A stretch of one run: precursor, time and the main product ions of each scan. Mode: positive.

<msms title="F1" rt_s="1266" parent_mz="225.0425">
<m_z>59.022 97.053 104.976 109.123 112.971 123.145 137.062 139.005 141.065 149.045 151.081 165.048 167.132 179.096 183.103 189.036 197.184 207.085 207.887 209.007 210.004 211.026</m_z>
<ab>4 4 3 11 7 15 12 6 5 10 10 12 5 13 9 11 4 100 9 64 6 6</ab>
</msms>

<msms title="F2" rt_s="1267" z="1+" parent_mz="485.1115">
<m_z>104.073 105.031 106.112 132.962 146.995 169.016 311.153 333.164 351.235 355.290 406.405 407.344 409.777 411.353 422.382 425.251 440.471 459.983 466.454 467.461 468.376 476.155</m_z>
<ab>100 63 14 72 15 12 15 15 25 9 11 12 12 10 13 33 10 10 9 72 25 10</ab>
</msms>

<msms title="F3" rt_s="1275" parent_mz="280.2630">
<m_z>98.103 128.085 142.114 151.008 165.099 170.084 172.107 179.199 182.232 184.209 198.003 204.053 206.049 224.190 245.194 262.161 263.203 264.115</m_z>
<ab>4 2 2 2 4 2 7 4 2 2 2 6 2 2 40 7 100 2</ab>
</msms>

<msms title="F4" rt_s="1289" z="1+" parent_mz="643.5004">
<m_z>377.253 378.260 445.315 475.312 489.378 501.377 514.383 531.375 557.439 643.501</m_z>
<ab>4 1 23 4 10 2 1 45 12 100</ab>
</msms>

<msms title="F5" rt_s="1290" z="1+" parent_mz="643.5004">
<m_z>378.221 445.435 475.336 482.368 489.451 501.497 531.411 557.487 583.358 613.540</m_z>
<ab>5 12 4 2 4 3 100 18 3 3</ab>
</msms>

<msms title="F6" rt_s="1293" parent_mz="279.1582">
<m_z>97.049 139.079 148.959 151.041 163.117 165.211 167.012 172.164 191.239 203.209 204.115 205.057 219.222 221.221 223.173 233.205 237.181 243.236 251.218 261.230 262.285 263.216</m_z>
<ab>5 6 23 4 5 4 15 15 8 5 16 100 4 6 7 5 6 12 5 63 6 4</ab>
</msms>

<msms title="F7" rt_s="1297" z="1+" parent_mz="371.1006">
<m_z>116.968 149.045 192.897 195.036 266.999 268.949 268.978 281.051 285.009 299.062 310.996 329.007 339.039 355.069</m_z>
<ab>14 6 2 66 64 4 3 11 100 5 3 3 3 83</ab>
</msms>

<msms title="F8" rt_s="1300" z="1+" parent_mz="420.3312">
<m_z>171.138 266.284</m_z>
<ab>25 100</ab>
</msms>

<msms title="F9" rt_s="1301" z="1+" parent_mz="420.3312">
<m_z>171.091 266.285 267.285 402.418 403.319 420.327</m_z>
<ab>39 51 2 6 100 47</ab>
</msms>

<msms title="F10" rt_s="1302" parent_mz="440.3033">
<m_z>155.010 266.284 267.287 268.291 284.294 285.298 286.301 365.263 366.266 422.293 440.303</m_z>
<ab>2 68 37 100 17 13 36 3 12 16 13</ab>
</msms>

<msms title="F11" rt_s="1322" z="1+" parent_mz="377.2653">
<m_z>88.985 123.159 133.093 177.126 195.083 250.984 267.204 271.256 279.178 289.157 293.191 317.166 321.314 331.396 333.325 335.240 341.361 345.226 350.310 359.375 360.325 361.151</m_z>
<ab>12 6 15 13 93 16 7 20 12 8 8 6 6 6 6 8 7 11 5 100 14 10</ab>
</msms>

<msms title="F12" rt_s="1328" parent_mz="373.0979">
<m_z>101.907 107.979 128.953 146.010 149.060 151.083 219.176 246.962 251.240 266.997 268.001 268.996 271.259 283.263 284.267 285.009 286.012 287.006 304.919 357.067 357.955</m_z>
<ab>3 3 4 4 5 3 3 4 4 4 4 21 4 100 24 11 7 43 3 97 4</ab>
</msms>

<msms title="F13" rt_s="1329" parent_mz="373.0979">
<m_z>283.262 284.194 328.350 355.381 356.282 357.094</m_z>
<ab>17 5 3 6 3 100</ab>
</msms>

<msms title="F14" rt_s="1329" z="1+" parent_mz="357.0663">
<m_z>128.954 175.077 263.977 266.999 268.996 269.984 270.942 285.010 286.008 287.006 296.294 304.824 310.310 339.344 348.211 357.067</m_z>
<ab>8 4 4 10 50 4 5 28 15 100 32 5 7 11 6 51</ab>
</msms>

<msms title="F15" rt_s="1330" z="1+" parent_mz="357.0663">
<m_z>97.124 115.089 163.185 177.113 211.156 245.147 266.936 268.090 268.970 269.976 273.188 275.018 285.109 287.046 301.298 311.317 315.178 338.359 339.334 340.271 341.242 355.384</m_z>
<ab>8 7 9 8 8 10 17 17 77 6 14 6 7 23 10 13 12 15 100 19 11 6</ab>
</msms>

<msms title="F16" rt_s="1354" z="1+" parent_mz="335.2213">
<m_z>84.951 111.051 135.002 147.031 148.981 177.057 179.080 181.144 189.098 191.114 193.052 209.092 233.092 250.962 257.211 261.184 275.194 279.200 299.204 303.271 317.238 318.155</m_z>
<ab>11 6 6 7 19 8 8 5 6 10 6 5 59 6 5 10 11 5 7 5 100 9</ab>
</msms>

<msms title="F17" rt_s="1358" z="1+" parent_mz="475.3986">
<m_z>209.149 321.258 322.328 363.289 364.274 403.405 419.354 457.471 460.409 461.419</m_z>
<ab>4 20 5 100 19 6 4 4 17 5</ab>
</msms>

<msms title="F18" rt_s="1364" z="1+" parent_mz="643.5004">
<m_z>378.299 445.493 460.427 475.351 488.425 489.542 490.459 501.512 504.581 516.523 531.391 557.507 587.531 613.656 615.619 625.557</m_z>
<ab>20 11 13 14 6 5 43 6 3 6 100 77 18 28 6 9</ab>
</msms>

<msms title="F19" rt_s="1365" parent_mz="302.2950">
<m_z>149.042 201.142 219.190 242.937 272.186 284.262 285.255</m_z>
<ab>5 40 4 2 3 69 100</ab>
</msms>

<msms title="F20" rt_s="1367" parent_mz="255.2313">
<m_z>83.077 97.132 123.046 125.117 143.116 153.136 157.170 171.156 185.142 191.179 195.107 199.202 209.153 213.237 219.203 237.187 238.187</m_z>
<ab>2 3 4 3 2 4 6 4 7 2 19 3 7 2 15 100 5</ab>
</msms>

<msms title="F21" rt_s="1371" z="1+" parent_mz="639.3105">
<m_z>337.024 338.027 393.085 394.089 395.090 470.119 471.122 525.179 526.183 527.185 582.245 583.247 639.311</m_z>
<ab>3 3 5 9 6 2 3 2 15 29 24 100 15</ab>
</msms>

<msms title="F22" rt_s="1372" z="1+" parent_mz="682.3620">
<m_z>337.023 393.086 469.115 525.179 581.242 637.304</m_z>
<ab>10 18 5 42 100 11</ab>
</msms>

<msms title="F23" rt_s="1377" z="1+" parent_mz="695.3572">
<m_z>308.130 311.265 410.276 449.433 477.341 521.469 597.478 598.938 607.261 610.338 615.430 621.639 630.574 635.431 638.155 649.463 663.968 676.757 677.541 678.705 686.605 687.286</m_z>
<ab>16 23 16 16 18 33 23 21 17 74 17 22 15 37 29 18 48 38 100 73 56 24</ab>
</msms>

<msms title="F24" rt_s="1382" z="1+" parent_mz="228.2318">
<m_z>86.043 101.024 111.925 114.105 125.010 128.086 140.014 145.023 153.094 155.196 165.100 168.046 169.100 170.172 171.031 175.016 182.118 193.233 196.083 200.026 210.107 211.213</m_z>
<ab>3 3 5 7 5 26 8 4 12 6 3 3 12 6 6 16 6 46 5 7 52 100</ab>
</msms>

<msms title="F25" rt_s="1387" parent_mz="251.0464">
<m_z>109.116 123.129 125.066 135.027 137.154 138.953 149.187 153.112 163.147 165.162 173.052 175.017 177.134 181.123 187.175 191.194 192.980 205.214 209.124 215.115 233.136 234.156</m_z>
<ab>5 20 4 9 7 6 4 4 13 3 3 11 5 5 3 8 5 4 6 16 100 5</ab>
</msms>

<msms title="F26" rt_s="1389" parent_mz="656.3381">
<m_z>209.022 341.416 386.084 488.398 554.350 562.315 570.531 571.256 594.046 596.431 597.455 598.467 600.388 610.515 611.478 612.991 621.555 624.382 638.425 639.406 647.493</m_z>
<ab>2 2 3 5 5 2 2 6 5 4 3 5 4 3 22 8 3 3 15 100 4</ab>
</msms>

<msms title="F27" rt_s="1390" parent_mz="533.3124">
<m_z>305.363 321.337 341.324 347.245 370.455 418.423 424.766 429.182 451.306 459.361 471.449 473.496 474.854 475.522 485.412 487.359 488.544 489.586 498.555 515.432 516.521 524.778</m_z>
<ab>10 11 9 9 9 18 14 12 24 12 10 20 12 14 11 17 9 10 10 100 34 38</ab>
</msms>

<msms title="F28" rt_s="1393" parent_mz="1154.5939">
<m_z>285.162 419.195 497.525 703.702 741.614 761.657 851.386 907.610 987.664 1014.572 1020.978 1025.876 1043.587 1069.093 1069.838 1072.623 1094.691 1112.484 1119.726 1125.289 1137.323 1138.190</m_z>
<ab>13 30 15 47 15 29 44 16 45 15 50 15 32 17 15 29 18 33 57 22 100 37</ab>
</msms>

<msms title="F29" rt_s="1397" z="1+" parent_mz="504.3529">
<m_z>101.059 120.966 128.953 164.008 241.216 287.149 341.304 363.285 427.301 445.269 461.262 504.348</m_z>
<ab>28 16 3 19 100 7 41 2 3 10 23 2</ab>
</msms>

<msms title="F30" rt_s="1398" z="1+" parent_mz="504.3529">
<m_z>163.963 241.152 287.175 341.294 427.440 445.373 459.290 461.280 462.347 469.422 486.367 487.313 495.888</m_z>
<ab>9 100 21 2 11 10 3 65 7 2 19 41 3</ab>
</msms>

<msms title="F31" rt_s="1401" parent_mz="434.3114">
<m_z>94.860 98.984 101.113 109.100 125.000 125.979 160.176 178.917 184.073 205.811 208.953 210.950 213.910 273.148 280.299 291.157</m_z>
<ab>8 73 8 8 28 7 7 7 43 8 11 28 8 18 100 14</ab>
</msms>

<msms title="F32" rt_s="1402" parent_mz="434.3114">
<m_z>124.883 184.056 211.214 276.213 280.317 291.087 313.221 316.225 321.011 322.960 324.977 349.127 363.211 374.323 376.416 377.417 378.326 389.284 399.377 416.289 417.385 425.439</m_z>
<ab>10 17 9 11 39 21 10 12 19 56 29 12 9 17 18 19 15 16 16 69 100 10</ab>
</msms>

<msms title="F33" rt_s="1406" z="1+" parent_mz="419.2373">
<m_z>116.985 181.176 193.060 219.058 221.108 297.142 323.238 345.146 363.161 374.285 401.276 402.240</m_z>
<ab>34 4 17 7 47 100 3 4 21 4 23 5</ab>
</msms>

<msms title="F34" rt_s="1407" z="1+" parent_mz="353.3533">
<m_z>95.065 97.098 109.075 123.129 125.152 137.123 151.141 165.155 167.123 191.164 193.217 207.161 253.235 293.198 297.288 307.253 308.348 309.357 311.312 326.371 335.365 337.382</m_z>
<ab>7 5 13 13 5 9 12 6 6 6 13 8 4 7 6 8 39 11 4 83 100 14</ab>
</msms>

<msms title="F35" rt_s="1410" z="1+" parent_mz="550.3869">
<m_z>125.057 183.978 378.415 465.168 465.791 487.362 490.553 492.363 505.384 515.412 532.427 533.373 541.555</m_z>
<ab>3 100 2 12 2 4 4 2 5 3 100 10 4</ab>
</msms>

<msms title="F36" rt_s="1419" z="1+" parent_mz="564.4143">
<m_z>462.450 480.393 481.425 508.419 509.413 546.427 547.475</m_z>
<ab>2 100 24 35 9 6 7</ab>
</msms>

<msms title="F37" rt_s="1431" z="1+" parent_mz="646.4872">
<m_z>184.137 475.562 476.509 492.417 517.695 518.624 534.429 535.463 541.500 574.647 599.565 600.745 628.688 631.618 632.630</m_z>
<ab>2 11 3 6 2 4 100 8 11 3 18 4 3 23 4</ab>
</msms>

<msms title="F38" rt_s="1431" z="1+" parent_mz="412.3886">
<m_z>120.860 125.101 128.953 139.820 148.097 169.074 301.141 352.320 379.050 390.288</m_z>
<ab>9 9 18 10 25 11 30 100 10 11</ab>
</msms>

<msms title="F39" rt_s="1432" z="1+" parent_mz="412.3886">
<m_z>184.067 231.147 267.209 273.085 280.203 282.217 291.287 301.234 303.343 309.331 313.290 335.273 350.412 352.362 353.239 355.328 357.311 367.031 369.328 377.370 394.329 395.322</m_z>
<ab>6 4 5 10 6 5 5 14 4 7 4 7 11 100 17 6 9 31 5 5 87 44</ab>
</msms>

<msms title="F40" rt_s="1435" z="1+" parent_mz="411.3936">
<m_z>99.011 151.183 155.126 217.081 217.917 255.140 281.258 309.326 324.164 327.024 329.321 351.286 352.356 355.242 356.305 367.258 369.120 375.309 376.367 393.267 394.354 395.258</m_z>
<ab>14 8 10 47 9 8 8 14 7 18 7 21 22 18 8 10 15 17 12 100 72 9</ab>
</msms>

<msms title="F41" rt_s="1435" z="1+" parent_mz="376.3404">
<m_z>113.059 128.953 131.070 293.186 302.208 358.250</m_z>
<ab>78 37 100 56 57 29</ab>
</msms>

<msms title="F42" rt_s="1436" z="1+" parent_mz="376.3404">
<m_z>83.066 97.092 111.092 112.987 123.130 125.110 130.965 156.129 236.186 254.253 275.253 276.286 293.284 301.199 302.296 331.298 358.401 359.409</m_z>
<ab>17 5 10 39 5 4 100 8 4 6 6 4 5 4 16 5 26 22</ab>
</msms>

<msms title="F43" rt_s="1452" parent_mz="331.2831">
<m_z>98.984 100.930 138.114 149.096 177.091 191.107 254.264 273.080 297.250 310.828 312.328 313.252 313.329</m_z>
<ab>77 18 17 34 24 24 16 16 18 21 17 29 100</ab>
</msms>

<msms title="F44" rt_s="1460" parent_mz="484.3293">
<m_z>341.328 342.412 343.375 421.444 423.360 439.329 464.490 466.368 467.375</m_z>
<ab>6 2 19 2 3 3 2 100 4</ab>
</msms>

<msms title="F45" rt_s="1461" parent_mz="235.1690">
<m_z>95.122 109.082 112.903 123.126 124.969 137.117 151.141 161.106 165.192 173.173 175.130 177.199 178.209 179.070 189.103 191.102 193.026 195.020 207.198 217.153 218.194 219.187</m_z>
<ab>5 8 7 8 7 4 16 6 11 8 13 6 4 45 14 11 48 8 9 100 8 4</ab>
</msms>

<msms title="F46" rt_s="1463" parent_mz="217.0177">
<m_z>72.091 83.034 111.031 114.964 123.113 129.018 130.032 130.968 153.846 155.036 155.872 157.103 158.031 161.041 173.112 174.116 175.181 176.004 183.156 189.207 199.061 199.960</m_z>
<ab>2 7 3 3 9 11 9 4 4 76 7 76 10 15 98 3 42 13 5 7 100 8</ab>
</msms>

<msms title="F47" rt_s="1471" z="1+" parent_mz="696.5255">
<m_z>309.246 529.497 577.838 591.488 599.582 611.291 678.418 679.509 680.595</m_z>
<ab>45 2 3 2 10 6 9 100 6</ab>
</msms>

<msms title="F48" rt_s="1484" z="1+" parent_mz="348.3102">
<m_z>146.003 305.029</m_z>
<ab>74 100</ab>
</msms>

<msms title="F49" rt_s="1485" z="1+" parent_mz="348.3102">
<m_z>90.047 109.091 151.173 152.021 195.221 221.258 230.152 231.043 243.178 249.211 260.196 266.892 286.311 288.192 291.295 293.168 302.241 308.033 313.252 330.272 331.280 333.093</m_z>
<ab>16 19 37 15 16 19 37 29 19 15 28 15 27 27 27 17 22 16 31 68 100 14</ab>
</msms>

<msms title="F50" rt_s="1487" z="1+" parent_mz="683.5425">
<m_z>221.125 275.112 301.195 326.353 340.967 355.105 371.169 427.057 427.941 429.128 540.528 563.723 595.295 596.242 598.321 607.747 623.802 625.536 641.773 647.518 665.458 666.361</m_z>
<ab>5 4 9 5 11 19 4 13 6 100 4 4 7 3 6 3 6 5 7 20 23 21</ab>
</msms>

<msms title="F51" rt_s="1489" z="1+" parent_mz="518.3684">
<m_z>255.220 301.172 304.184 311.374 375.289 433.333 437.420 441.428 443.370 444.325 455.426 459.338 460.479 461.362 473.290 474.325 477.246 483.572 499.532 500.529 501.427 509.895</m_z>
<ab>58 75 3 4 22 4 3 16 23 5 3 11 3 38 14 5 3 6 3 41 100 7</ab>
</msms>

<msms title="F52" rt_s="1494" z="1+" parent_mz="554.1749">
<m_z>207.106 327.376 369.452 405.486 449.430 469.398 473.412 477.551 478.411 491.449 492.340 493.426 494.483 496.395 509.578 519.587 521.453 535.300 536.458 537.484 539.173 546.094</m_z>
<ab>3 4 10 3 5 6 4 3 3 9 6 3 5 11 4 6 3 6 53 100 3 3</ab>
</msms>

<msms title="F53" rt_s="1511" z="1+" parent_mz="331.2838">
<m_z>98.984 99.005 135.080 177.091 183.173 187.111 191.146 191.158 201.128 219.136 272.311 288.937 301.934 313.253</m_z>
<ab>95 19 36 50 20 100 20 19 24 29 21 24 20 29</ab>
</msms>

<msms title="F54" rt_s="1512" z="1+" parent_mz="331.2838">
<m_z>151.137 175.150 177.063 185.227 187.114 191.192 201.227 203.110 205.221 215.200 219.157 233.196 243.167 253.007 255.050 271.195 272.188 285.275 287.247 313.293 314.271 315.191</m_z>
<ab>6 6 17 3 4 9 4 5 7 3 4 7 6 14 13 8 3 6 6 100 16 3</ab>
</msms>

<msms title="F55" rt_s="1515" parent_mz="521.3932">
<m_z>125.066 164.883 283.153 327.239 379.374 417.488 419.999 420.661 433.494 436.241 437.326 459.446 461.413 462.454 463.510 475.455 486.541 503.423 504.353 505.283 512.938 513.539</m_z>
<ab>12 21 12 16 13 15 9 8 11 10 13 9 68 13 34 15 10 100 33 28 20 11</ab>
</msms>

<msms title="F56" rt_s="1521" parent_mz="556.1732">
<m_z>298.794 311.375 373.225 407.446 423.297 437.383 454.457 471.201 476.447 479.562 493.723 496.506 510.462 511.670 512.312 513.453 520.366 521.636 538.489 539.554 547.757 548.636</m_z>
<ab>3 9 7 4 6 4 4 9 3 4 4 8 4 6 7 24 4 5 100 72 13 8</ab>
</msms>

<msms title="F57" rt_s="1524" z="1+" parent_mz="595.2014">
<m_z>227.248 238.291 265.189 327.808 455.193 510.242 511.210 512.408 521.433 523.665 534.924 537.521 551.419 552.788 556.006 559.597 560.601 562.565 568.814 576.778 577.572 578.437</m_z>
<ab>15 13 18 10 20 13 14 11 12 10 34 25 12 11 13 10 13 11 17 25 100 17</ab>
</msms>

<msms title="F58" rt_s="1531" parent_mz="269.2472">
<m_z>109.072 111.150 135.052 141.113 143.128 155.087 163.188 175.197 181.187 185.112 187.008 191.206 193.087 209.183 213.202 223.269 227.199 233.125 237.253 239.280 251.158 252.240</m_z>
<ab>5 3 5 3 3 4 3 4 4 7 25 9 7 7 5 9 10 25 5 3 100 11</ab>
</msms>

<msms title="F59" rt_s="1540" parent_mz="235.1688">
<m_z>95.064 112.997 123.069 128.923 130.828 134.910 137.086 147.125 151.167 153.131 161.169 165.096 175.028 176.940 179.146 189.079 192.198 193.093 199.169 207.199 217.206 218.186</m_z>
<ab>10 10 21 11 9 7 25 12 23 11 15 28 19 15 62 22 7 65 21 9 100 11</ab>
</msms>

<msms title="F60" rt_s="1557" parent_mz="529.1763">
<m_z>155.070 211.101 271.248 295.300 305.282 322.861 340.013 380.259 381.425 399.335 408.359 443.938 445.218 452.847 465.379 469.300 471.389 485.025 487.188 511.268 512.145 513.165</m_z>
<ab>4 4 2 5 3 3 16 4 2 6 12 3 8 4 2 7 7 8 3 39 100 3</ab>
</msms>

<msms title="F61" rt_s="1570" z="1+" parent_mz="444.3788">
<m_z>177.060 191.214 241.233 257.220 272.163 273.104 303.685 311.380 352.757 359.116 363.294 365.354 384.337 385.309 389.208 393.453 398.431 399.451 408.483 426.337 427.383 429.059</m_z>
<ab>26 10 16 15 10 16 9 11 13 22 13 12 21 14 19 11 12 13 10 94 100 48</ab>
</msms>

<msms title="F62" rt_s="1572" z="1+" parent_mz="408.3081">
<m_z>220.161 221.127 222.179 248.222 249.164 250.165 266.151 267.198 278.216 294.305 327.254 334.361 348.275 349.234 350.867 362.314 363.272 390.362 391.349 406.339</m_z>
<ab>15 92 21 7 31 100 82 3 4 9 35 7 3 3 2 74 28 21 11 47</ab>
</msms>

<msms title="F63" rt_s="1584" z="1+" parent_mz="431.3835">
<m_z>94.924 117.050 173.086 174.059 176.149 209.080 210.237 210.986 226.193 227.234 228.085 229.259 244.146 245.223 312.371 313.382 320.148 320.920 322.955 387.260 414.262 415.341</m_z>
<ab>5 5 29 27 5 34 15 5 5 11 7 12 66 100 12 14 8 51 36 15 19 57</ab>
</msms>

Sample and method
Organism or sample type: Homo sapiens
Instrument: LTQ Orbitrap Velos
Study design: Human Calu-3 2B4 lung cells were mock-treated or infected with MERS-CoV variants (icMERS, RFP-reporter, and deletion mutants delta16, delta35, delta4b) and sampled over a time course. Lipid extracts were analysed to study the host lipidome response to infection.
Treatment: icMERS-CoV infection
Method: lipidomics, positive mode
Time: 0 hours
Material: Calu-3 2B4 cells
Dataset: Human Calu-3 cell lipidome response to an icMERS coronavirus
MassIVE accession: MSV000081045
